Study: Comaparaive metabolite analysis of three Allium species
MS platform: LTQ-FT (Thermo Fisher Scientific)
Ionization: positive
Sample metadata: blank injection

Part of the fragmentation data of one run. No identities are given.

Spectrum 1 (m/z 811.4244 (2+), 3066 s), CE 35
ProductMz|Height
666.1209|0.226
680.1098|0.827
680.9865|0.178
722.6481|0.218
736.3088|1.000
737.0157|0.998
788.0756|0.265
788.9863|0.101
793.6130|0.162
801.6768|0.117
1065.4336|0.128
1164.5588|0.247
1165.5577|0.190
1221.5538|0.110

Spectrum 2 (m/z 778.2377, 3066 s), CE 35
ProductMz|Height
251.0725|0.224
281.0432|0.351
387.2467|0.335
429.0289|0.313
504.1730|0.223
504.9486|0.302
553.8857|0.366
657.4287|0.277
734.8774|0.203
742.4361|1.000
759.7648|0.585
760.8203|0.682
761.6032|0.193
769.0496|0.211

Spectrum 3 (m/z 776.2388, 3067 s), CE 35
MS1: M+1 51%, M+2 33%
ProductMz|Height
265.0633|0.083
266.9712|0.143
280.9921|0.857
297.0864|0.086
325.1049|0.093
340.9702|0.243
355.1566|0.333
370.9873|0.345
428.9604|0.567
444.9807|0.308
502.8223|0.671
518.8558|0.122
739.6506|0.154
740.6337|1.000

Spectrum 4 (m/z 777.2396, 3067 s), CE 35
ProductMz|Height
281.1413|0.487
282.0386|0.172
341.1208|0.161
355.2580|0.193
371.0356|0.232
428.9344|0.206
430.0469|0.205
444.9069|0.157
445.9266|0.203
503.0189|0.337
503.9182|0.356
740.3058|0.375
741.3722|1.000
759.2983|0.203

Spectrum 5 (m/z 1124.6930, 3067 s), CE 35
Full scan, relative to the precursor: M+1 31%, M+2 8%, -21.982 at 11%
ProductMz|Height
994.6738|0.038
995.6169|0.079
1038.6193|0.056
1065.8367|0.576
1066.6683|1.000
1067.6202|0.076
1096.6517|0.043
1105.8104|0.110
1106.7043|0.263

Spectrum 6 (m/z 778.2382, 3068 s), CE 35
ProductMz|Height
281.1490|0.312
282.9617|0.176
342.2843|0.158
446.8593|0.142
504.8055|0.522
553.4051|0.180
592.7044|0.339
611.4001|0.158
733.5726|0.152
741.3580|0.163
742.4023|1.000
745.7880|0.148
759.4764|0.729
760.6261|0.499

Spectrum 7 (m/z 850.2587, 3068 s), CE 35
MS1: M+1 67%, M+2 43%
ProductMz|Height
266.9972|0.154
281.1710|0.278
341.0222|0.138
355.0558|1.000
370.9311|0.252
428.9581|0.169
444.9714|0.191
502.7713|0.142
553.5977|0.066
576.4458|0.068
813.8106|0.184
814.5641|0.772
830.4542|0.349
831.4923|0.374

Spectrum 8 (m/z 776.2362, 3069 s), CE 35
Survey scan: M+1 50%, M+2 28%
ProductMz|Height
249.1334|0.111
267.0313|0.257
281.0879|1.000
297.0132|0.095
340.9979|0.289
355.1537|0.413
371.0773|0.431
429.0399|0.443
445.0944|0.264
502.9326|0.683
518.7212|0.153
740.1177|0.573
740.8069|0.594
757.5518|0.082

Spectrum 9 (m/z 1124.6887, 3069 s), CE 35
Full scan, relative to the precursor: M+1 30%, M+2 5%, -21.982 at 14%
ProductMz|Height
994.5729|0.031
995.6737|0.068
1038.6487|0.036
1065.6642|0.285
1066.6448|1.000
1067.6177|0.061
1096.6228|0.032
1105.8225|0.077
1106.6919|0.221
1107.7861|0.023

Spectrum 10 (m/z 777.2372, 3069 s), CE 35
ProductMz|Height
281.0799|0.814
282.0833|0.277
341.1175|0.204
354.9699|0.472
428.9901|0.343
430.0938|0.274
444.8722|0.241
502.6993|0.503
503.7182|0.678
702.1102|0.386
740.7427|1.000
741.7360|0.902
758.4951|0.360
759.5681|0.313

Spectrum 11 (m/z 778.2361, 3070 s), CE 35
ProductMz|Height
281.0977|0.377
446.7262|0.245
503.0429|0.317
504.4438|0.287
505.0662|0.379
538.4128|0.273
553.5443|0.654
738.3080|0.209
741.6778|0.205
742.6661|0.746
745.5303|0.181
759.5740|0.654
760.5504|1.000
761.5562|0.228

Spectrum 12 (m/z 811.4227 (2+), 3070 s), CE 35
ProductMz|Height
665.7928|0.055
666.4802|0.089
680.0832|0.521
681.0213|0.078
722.6743|0.122
736.5627|1.000
737.4641|0.211
788.1696|0.215
793.1790|0.075
801.7454|0.051
1065.4742|0.069
1164.5350|0.168
1165.5532|0.108
1221.5752|0.067

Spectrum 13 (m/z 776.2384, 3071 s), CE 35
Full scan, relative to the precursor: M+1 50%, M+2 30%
ProductMz|Height
267.1010|0.199
281.0851|0.972
297.0624|0.153
325.0192|0.119
341.0687|0.246
355.0170|0.348
370.9565|0.428
429.0059|0.564
444.9060|0.386
502.4167|0.142
503.0478|0.601
518.8010|0.190
739.6761|0.290
740.6562|1.000

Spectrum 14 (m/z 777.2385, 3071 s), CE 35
ProductMz|Height
281.1071|0.515
341.0058|0.171
355.1688|0.289
370.9556|0.156
429.1589|0.297
444.8978|0.222
502.7390|0.305
503.8797|0.317
553.8353|0.225
702.3129|0.173
740.4151|0.709
741.3535|1.000
758.5402|0.211
759.3416|0.275

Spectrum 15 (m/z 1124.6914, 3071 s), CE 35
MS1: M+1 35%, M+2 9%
ProductMz|Height
864.5497|0.022
994.5491|0.039
995.6141|0.083
1038.6946|0.042
1065.8392|0.459
1066.6901|1.000
1067.7114|0.092
1096.6846|0.043
1105.6594|0.074
1106.7131|0.291

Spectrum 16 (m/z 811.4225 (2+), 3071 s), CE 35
ProductMz|Height
665.9264|0.080
666.5281|0.064
679.8554|0.283
680.6290|0.268
722.4324|0.070
723.0418|0.078
736.6036|1.000
737.5679|0.157
788.1567|0.208
793.1664|0.091
1065.5295|0.064
1164.5254|0.175
1165.5565|0.102
1221.6199|0.070

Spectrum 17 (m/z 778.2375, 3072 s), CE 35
ProductMz|Height
281.1063|0.540
282.0305|0.167
283.0938|0.229
370.7371|0.253
372.0805|0.402
444.4754|0.336
504.9253|0.535
537.1672|0.177
719.7506|0.186
731.3313|0.466
735.4579|0.262
742.5345|1.000
759.6147|0.795
760.5921|0.308

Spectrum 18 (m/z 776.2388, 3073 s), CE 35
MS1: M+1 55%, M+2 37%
ProductMz|Height
251.0732|0.085
267.0424|0.188
281.1381|0.898
297.0260|0.159
325.0975|0.112
341.0006|0.286
355.1622|0.352
370.9012|0.382
429.0684|0.504
445.0587|0.332
502.4319|0.213
503.0562|0.493
518.8187|0.099
740.4927|1.000

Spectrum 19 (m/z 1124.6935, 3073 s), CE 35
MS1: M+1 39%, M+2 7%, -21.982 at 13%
ProductMz|Height
994.6755|0.023
995.6609|0.067
1038.6637|0.046
1065.7338|0.357
1066.6613|1.000
1067.6224|0.073
1096.6686|0.035
1105.8198|0.083
1106.6635|0.272

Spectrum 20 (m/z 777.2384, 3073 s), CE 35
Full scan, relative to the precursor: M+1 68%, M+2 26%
ProductMz|Height
281.1413|1.000
282.0975|0.288
341.1136|0.325
355.2558|0.408
371.0399|0.467
429.0548|0.517
430.1232|0.322
445.0068|0.436
502.9376|0.673
503.9307|0.503
740.3678|0.875
740.9915|0.351
741.6751|0.709
758.7185|0.470

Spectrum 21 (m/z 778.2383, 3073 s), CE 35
ProductMz|Height
281.1900|0.308
282.0990|0.151
372.9598|0.133
444.9052|0.115
446.4868|0.132
502.8527|0.205
503.9590|0.098
504.8618|0.228
554.3842|0.151
740.5266|0.098
742.5082|1.000
746.0659|0.103
759.5210|0.284
760.6146|0.282

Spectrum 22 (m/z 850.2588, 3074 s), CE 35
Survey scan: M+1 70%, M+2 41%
ProductMz|Height
267.0858|0.190
281.0551|0.315
341.0908|0.136
355.1098|1.000
371.0293|0.201
429.0559|0.285
444.8813|0.205
502.9128|0.299
813.3235|0.134
814.1101|0.355
814.7426|0.353
830.3392|0.488
831.2221|0.415
832.0993|0.173

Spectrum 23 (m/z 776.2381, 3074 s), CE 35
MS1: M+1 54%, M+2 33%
ProductMz|Height
266.9926|0.276
281.0721|0.715
325.0232|0.133
341.1224|0.156
355.1938|0.137
370.9269|0.361
429.1023|0.366
445.0213|0.310
502.8969|0.479
518.7710|0.154
739.5141|0.246
740.5556|1.000
757.5953|0.228
758.6402|0.145

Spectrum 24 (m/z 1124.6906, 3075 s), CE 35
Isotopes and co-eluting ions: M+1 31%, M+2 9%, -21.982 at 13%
ProductMz|Height
863.4277|0.021
864.4261|0.020
994.6083|0.046
995.6382|0.064
1038.6649|0.040
1065.6725|0.438
1066.6530|1.000
1067.7056|0.056
1096.6744|0.031
1105.6353|0.100
1106.6545|0.254

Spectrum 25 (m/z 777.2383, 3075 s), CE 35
ProductMz|Height
281.1573|0.771
282.1404|0.356
340.9640|0.350
355.1082|0.391
370.9835|0.312
429.1535|0.400
444.9924|0.193
502.7756|0.479
503.8646|0.281
739.8336|0.281
740.6756|1.000
741.7793|0.605
758.4389|0.324
759.5663|0.425

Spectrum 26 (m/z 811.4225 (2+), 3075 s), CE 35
ProductMz|Height
666.0995|0.154
680.1018|0.812
680.9893|0.148
722.6740|0.202
736.3552|1.000
737.0696|0.931
788.1083|0.326
793.6555|0.141
801.6047|0.127
1065.5110|0.100
1164.5933|0.265
1165.5298|0.157
1221.4945|0.109
1222.6473|0.077

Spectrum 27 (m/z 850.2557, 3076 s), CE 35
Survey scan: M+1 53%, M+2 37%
ProductMz|Height
267.0844|0.224
281.0434|0.365
325.0193|0.142
341.0202|0.210
355.0943|1.000
371.0222|0.198
428.9728|0.215
444.9666|0.213
502.7648|0.214
518.8510|0.073
814.5709|0.648
830.5973|0.365
831.4279|0.321
832.5355|0.113

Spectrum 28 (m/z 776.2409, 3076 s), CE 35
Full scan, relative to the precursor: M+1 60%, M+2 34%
ProductMz|Height
251.0500|0.094
267.1273|0.159
281.0242|1.000
297.0749|0.123
325.1736|0.099
341.0655|0.220
355.1196|0.267
370.9445|0.407
429.0853|0.480
444.9470|0.313
502.9691|0.643
518.7795|0.132
739.9465|0.144
740.5720|0.875

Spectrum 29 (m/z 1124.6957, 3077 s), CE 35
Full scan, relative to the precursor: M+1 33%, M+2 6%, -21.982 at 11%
ProductMz|Height
994.5642|0.054
995.5686|0.075
1037.8312|0.022
1038.7122|0.037
1065.6069|0.680
1066.6348|1.000
1067.6904|0.056
1095.6187|0.025
1096.6707|0.043
1105.6194|0.167
1106.6213|0.293

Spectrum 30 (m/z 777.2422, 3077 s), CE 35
ProductMz|Height
281.1040|0.898
282.1956|0.233
355.1129|0.138
371.2150|0.347
428.9734|0.178
430.0671|0.141
445.0636|0.341
502.7429|0.491
503.7663|0.307
740.4636|1.000
741.1509|0.334
741.7983|0.278
758.5521|0.296
759.3862|0.167

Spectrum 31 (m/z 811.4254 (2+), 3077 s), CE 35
ProductMz|Height
666.5226|0.074
680.0870|0.502
681.1082|0.076
722.7067|0.131
736.5834|1.000
737.5310|0.206
787.8389|0.083
788.5716|0.118
793.2142|0.056
801.7646|0.064
1065.5056|0.071
1164.5463|0.182
1165.5300|0.107
1221.4736|0.057

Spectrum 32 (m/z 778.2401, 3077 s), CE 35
ProductMz|Height
281.1360|0.334
283.2917|0.402
357.2342|0.297
372.0108|0.262
445.0804|0.387
463.9319|0.316
504.9326|0.455
553.4623|0.427
557.3170|0.221
741.4999|0.322
742.4037|1.000
747.6804|0.185
759.4528|0.591
760.5449|0.337

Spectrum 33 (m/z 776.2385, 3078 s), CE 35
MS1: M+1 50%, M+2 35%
ProductMz|Height
249.0337|0.099
267.0431|0.150
281.1097|0.747
297.0005|0.166
325.0645|0.115
341.0182|0.286
355.1078|0.340
371.0951|0.325
429.0291|0.491
444.8019|0.385
502.7943|0.704
518.7634|0.130
739.5677|0.150
740.5632|1.000

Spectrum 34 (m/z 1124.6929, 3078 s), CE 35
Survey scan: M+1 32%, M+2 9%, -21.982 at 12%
ProductMz|Height
864.5490|0.026
994.7588|0.027
995.7115|0.070
1038.6663|0.030
1065.6703|0.262
1066.6147|1.000
1067.5901|0.061
1096.6658|0.042
1105.7434|0.071
1106.6937|0.219

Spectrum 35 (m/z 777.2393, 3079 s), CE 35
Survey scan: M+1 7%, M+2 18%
ProductMz|Height
281.0361|1.000
282.1626|0.258
297.2109|0.250
341.0703|0.290
370.9203|0.374
429.0059|0.292
430.0977|0.225
502.8344|0.721
503.7944|0.282
553.4478|0.221
702.2997|0.227
740.3920|0.723
741.4971|0.714
758.6550|0.315

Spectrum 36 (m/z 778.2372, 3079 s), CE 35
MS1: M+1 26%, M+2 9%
ProductMz|Height
372.1372|0.193
401.1189|0.177
430.8477|0.202
447.2687|0.312
505.1604|0.264
647.7075|0.164
649.2882|0.177
664.4544|0.192
678.2510|0.195
741.3973|0.168
742.6047|0.635
759.6749|1.000
760.3939|0.441
761.1813|0.165

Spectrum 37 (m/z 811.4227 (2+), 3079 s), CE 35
ProductMz|Height
665.7938|0.080
666.6167|0.064
680.0746|0.471
680.9941|0.104
722.3405|0.059
723.1130|0.086
736.5928|1.000
737.4672|0.190
788.1110|0.155
793.2109|0.094
801.8478|0.061
1065.5386|0.075
1164.5522|0.151
1165.5399|0.091

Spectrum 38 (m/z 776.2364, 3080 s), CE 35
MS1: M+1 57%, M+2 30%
ProductMz|Height
265.0602|0.096
267.0818|0.099
281.1057|0.799
297.0261|0.143
341.0801|0.235
355.1391|0.269
370.9718|0.325
429.0348|0.427
444.8554|0.288
502.9390|0.592
518.8356|0.144
739.7225|0.175
740.5694|1.000
757.5870|0.094

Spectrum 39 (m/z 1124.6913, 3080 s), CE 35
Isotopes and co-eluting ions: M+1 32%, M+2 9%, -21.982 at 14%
ProductMz|Height
864.4979|0.020
994.5570|0.025
995.6365|0.078
1038.7048|0.041
1065.7510|0.395
1066.6505|1.000
1067.7064|0.089
1096.6554|0.036
1105.6556|0.068
1106.6992|0.298

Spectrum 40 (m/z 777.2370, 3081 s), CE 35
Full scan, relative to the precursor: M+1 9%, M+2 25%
ProductMz|Height
281.0759|0.413
296.9953|0.271
356.1255|0.188
370.9421|0.176
371.8074|0.250
430.1001|0.181
445.8575|0.188
502.8939|0.372
504.0101|0.551
702.6395|0.195
740.5827|0.397
741.4911|1.000
758.6348|0.733
759.5823|0.544

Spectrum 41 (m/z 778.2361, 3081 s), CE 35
ProductMz|Height
281.2590|0.363
319.3332|0.215
372.9690|0.367
447.0633|0.250
503.7637|0.204
504.9333|0.396
558.5920|0.268
559.3362|0.366
609.6058|0.235
733.6522|0.195
742.3141|0.767
742.9404|0.416
759.5440|0.810
760.5965|1.000

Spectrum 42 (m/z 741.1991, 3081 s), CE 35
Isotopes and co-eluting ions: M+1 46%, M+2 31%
ProductMz|Height
337.2228|0.135
548.4455|0.159
575.2847|0.254
593.1339|0.247
626.6509|0.172
648.4022|0.478
683.7293|0.198
695.5734|0.250
696.5704|0.136
708.4590|0.183
722.6164|1.000
723.4914|0.623
724.4991|0.177
725.5192|0.218

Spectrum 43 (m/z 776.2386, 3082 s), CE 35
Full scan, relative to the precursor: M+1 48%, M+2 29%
ProductMz|Height
249.1450|0.087
267.1225|0.146
281.0701|0.889
296.9098|0.127
324.9684|0.093
341.0446|0.246
355.0015|0.280
371.0107|0.381
428.9666|0.522
444.9550|0.367
502.8689|0.730
518.8844|0.211
739.8755|0.202
740.6495|1.000

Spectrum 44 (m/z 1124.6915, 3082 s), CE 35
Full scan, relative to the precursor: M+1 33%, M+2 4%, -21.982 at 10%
ProductMz|Height
994.5950|0.052
995.5594|0.065
1038.6156|0.040
1065.6323|0.560
1066.6233|1.000
1067.7059|0.043
1095.7332|0.022
1096.6713|0.031
1105.6345|0.112
1106.6780|0.266

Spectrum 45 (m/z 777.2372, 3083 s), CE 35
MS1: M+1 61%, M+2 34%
ProductMz|Height
267.1929|0.239
281.1446|0.452
282.2239|0.469
371.8429|0.374
428.9387|0.414
430.0225|0.299
445.9897|0.336
502.8201|0.328
503.8217|0.496
702.5674|0.277
741.2516|1.000
741.9144|0.261
758.3122|0.539
759.3123|0.318

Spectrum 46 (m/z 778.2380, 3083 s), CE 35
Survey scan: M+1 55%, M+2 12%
ProductMz|Height
280.9694|0.629
281.9975|0.237
283.0781|0.191
355.2697|0.206
372.8699|0.314
428.8683|0.187
430.9485|0.213
446.8536|0.323
503.7490|0.220
504.9420|0.600
741.3443|0.480
742.2665|1.000
759.5001|0.448
760.5968|0.188

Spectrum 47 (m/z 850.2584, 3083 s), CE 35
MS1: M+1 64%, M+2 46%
ProductMz|Height
251.0376|0.098
267.0244|0.229
281.0853|0.317
341.1131|0.174
355.0281|1.000
371.1395|0.219
429.0391|0.242
444.9583|0.312
502.7941|0.246
518.8270|0.119
813.6527|0.197
814.5307|0.630
830.4929|0.464
831.5513|0.353

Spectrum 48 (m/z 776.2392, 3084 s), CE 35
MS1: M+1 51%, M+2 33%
ProductMz|Height
248.9501|0.103
267.0792|0.163
281.0558|1.000
296.9801|0.120
341.0557|0.220
355.1171|0.287
370.9827|0.387
428.9310|0.442
444.9314|0.368
502.4641|0.157
503.0771|0.526
518.8074|0.163
739.4869|0.101
740.4606|0.988

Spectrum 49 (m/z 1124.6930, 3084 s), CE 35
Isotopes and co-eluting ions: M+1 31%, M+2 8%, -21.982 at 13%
ProductMz|Height
864.5217|0.023
994.5957|0.025
995.7278|0.078
1038.6565|0.034
1065.6724|0.318
1066.6622|1.000
1067.7261|0.068
1096.8016|0.030
1105.7245|0.068
1106.7173|0.261

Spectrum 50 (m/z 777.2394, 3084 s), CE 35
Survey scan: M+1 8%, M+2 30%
ProductMz|Height
281.0696|0.905
282.1030|0.272
341.1344|0.237
355.0391|0.215
370.9734|0.407
429.0502|0.371
429.9260|0.224
445.0275|0.251
502.7651|0.456
503.9511|0.476
739.7964|0.204
740.6523|1.000
741.6417|0.688
759.4631|0.248

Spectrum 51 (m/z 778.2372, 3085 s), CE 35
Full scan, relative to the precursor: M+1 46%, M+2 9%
ProductMz|Height
281.0132|0.286
282.1874|0.213
283.2178|0.396
356.1379|0.221
373.0068|0.246
430.9543|0.323
504.8604|0.306
553.9542|0.231
594.5820|0.211
637.3976|0.177
741.5305|0.175
742.5807|1.000
759.2070|0.511
760.2632|0.385

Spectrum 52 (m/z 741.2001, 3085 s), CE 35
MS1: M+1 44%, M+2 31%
ProductMz|Height
517.2433|0.410
538.8134|0.230
626.4802|0.371
648.4709|0.385
656.5707|0.228
680.4970|0.272
681.4144|0.241
694.3981|0.288
695.6128|0.324
711.5129|0.247
722.5635|0.792
723.4687|1.000
724.2783|0.286
725.2229|0.274

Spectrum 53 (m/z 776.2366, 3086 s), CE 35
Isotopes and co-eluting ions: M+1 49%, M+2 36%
ProductMz|Height
251.0010|0.143
265.0750|0.122
267.0325|0.233
281.0394|0.904
296.8291|0.165
341.0790|0.338
355.1799|0.318
371.0039|0.454
429.0612|0.531
444.9545|0.338
502.8534|0.794
518.9224|0.202
739.5637|0.230
740.5174|1.000

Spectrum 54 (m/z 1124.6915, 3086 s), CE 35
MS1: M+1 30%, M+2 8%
ProductMz|Height
994.6381|0.050
995.6243|0.062
1037.6760|0.024
1038.5881|0.038
1065.6582|0.663
1066.6372|1.000
1067.5890|0.072
1095.6578|0.022
1096.7856|0.034
1105.6157|0.145
1106.6580|0.261

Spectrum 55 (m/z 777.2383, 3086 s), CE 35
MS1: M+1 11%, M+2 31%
ProductMz|Height
281.1643|1.000
282.1674|0.344
355.0770|0.290
370.9977|0.306
372.0723|0.369
444.9620|0.226
502.7980|0.536
503.8914|0.779
509.1115|0.225
553.3851|0.434
740.5497|0.625
741.5104|0.762
758.2695|0.742
759.6488|0.504

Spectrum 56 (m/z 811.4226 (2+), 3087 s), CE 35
ProductMz|Height
666.1110|0.111
680.1018|0.495
681.0963|0.088
722.4070|0.089
723.1867|0.061
736.5919|1.000
737.5168|0.219
788.0919|0.204
793.1535|0.055
801.6528|0.059
1065.5090|0.078
1164.5237|0.194
1165.5601|0.112
1221.5330|0.062

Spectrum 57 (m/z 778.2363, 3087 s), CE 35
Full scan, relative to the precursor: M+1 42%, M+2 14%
ProductMz|Height
281.1472|0.687
343.0832|0.208
431.1691|0.211
445.0444|0.379
502.5451|0.178
504.2076|0.279
505.0128|0.303
637.6021|0.180
741.5621|0.220
742.6189|1.000
745.5876|0.260
759.3084|0.498
760.5154|0.494
761.6680|0.258

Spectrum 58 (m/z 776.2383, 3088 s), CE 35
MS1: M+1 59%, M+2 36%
ProductMz|Height
250.9880|0.128
267.0892|0.209
281.0728|1.000
296.8578|0.151
341.0621|0.296
355.1045|0.310
371.0432|0.434
428.9829|0.435
444.8696|0.280
502.9062|0.752
519.1068|0.157
701.7296|0.163
739.6689|0.243
740.5034|0.966

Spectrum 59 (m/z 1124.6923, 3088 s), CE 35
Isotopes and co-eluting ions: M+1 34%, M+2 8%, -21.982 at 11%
ProductMz|Height
994.8196|0.032
995.6960|0.062
1038.7421|0.033
1065.6049|0.345
1066.6667|1.000
1067.6980|0.057
1096.6440|0.038
1105.6801|0.069
1106.6493|0.262

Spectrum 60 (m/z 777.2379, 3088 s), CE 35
ProductMz|Height
281.0712|0.324
297.0891|0.218
341.0442|0.257
355.0581|0.325
356.1764|0.284
429.0446|0.441
430.0825|0.222
445.1655|0.214
502.8029|0.556
702.2183|0.197
740.3605|1.000
741.5400|0.705
758.5220|0.280
759.3099|0.305
